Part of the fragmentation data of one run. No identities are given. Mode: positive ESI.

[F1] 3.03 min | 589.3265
strong (>30%): 59.0622 589.3255

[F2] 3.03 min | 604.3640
strong (>30%): 74.0981 604.3640
medium (5-30%): 323.2740 324.2819 531.2751 587.3413
weak (<5%): 88.1126 119.0908 184.0772 399.2379 484.1954 487.2765 544.3785

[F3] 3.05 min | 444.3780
strong (>30%): 59.0626 311.2934
medium (5-30%): 381.3694 395.3134 395.3394 427.3399 427.3720
weak (<5%): 57.0702 88.1118 119.0848 324.2271 324.2410 345.3555

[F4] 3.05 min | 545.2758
strong (>30%): 229.0020 435.1689 545.2813
medium (5-30%): 119.0851 165.0312 183.0405 247.1633 321.2382 486.2651
weak (<5%): 133.0639 527.4818

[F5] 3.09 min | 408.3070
strong (>30%): 221.1745 250.1773 266.1723 408.3094
medium (5-30%): 81.0193 150.0881 164.1028 178.1192 192.1342 195.1216 206.1511 220.1668 222.1831 248.1618 362.3024 391.3418 406.2920
weak (<5%): 136.0726

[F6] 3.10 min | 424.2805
strong (>30%): 323.2250 341.2355 424.2822
medium (5-30%): 237.1482 266.1513 359.2446 407.3428
weak (<5%): 239.1470 364.2525 383.2457

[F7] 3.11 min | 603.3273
strong (>30%): 323.2768
medium (5-30%): 166.0228 325.2322 457.2181 483.1950 501.2288 525.8833 543.1451 543.3741 585.4859 601.5494 601.6030
weak (<5%): 321.2641 390.1983 435.1662 483.2238 543.2983

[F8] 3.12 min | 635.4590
strong (>30%): 635.4639
medium (5-30%): 329.2430 355.2160
weak (<5%): 59.0626 353.1892 373.2277 553.2548 617.4519

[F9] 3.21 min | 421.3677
strong (>30%): 421.3645
weak (<5%): 59.0701 109.1023 146.9808 169.0264 309.2096 321.1454 326.0406 337.1808 339.2017 357.2119 380.2268 383.2501 403.3560

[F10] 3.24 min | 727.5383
strong (>30%): 667.5175
medium (5-30%): 309.2096 327.2203 383.2475 443.2662 727.5432

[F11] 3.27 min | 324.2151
strong (>30%): 149.0232
medium (5-30%): 56.9656 203.9708 205.0855 279.1649

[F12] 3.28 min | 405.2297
strong (>30%): 323.2272 405.2292
medium (5-30%): 341.2426 345.2091 387.3784
weak (<5%): 67.0573 81.0718 95.0844 135.1162 151.1469 179.1766 205.2021 253.2530 263.2803 333.3349 345.2957

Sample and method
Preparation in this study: Serum lipid extraction.
Run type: pooled QC
Method: LC-QTOF positive mode
Project: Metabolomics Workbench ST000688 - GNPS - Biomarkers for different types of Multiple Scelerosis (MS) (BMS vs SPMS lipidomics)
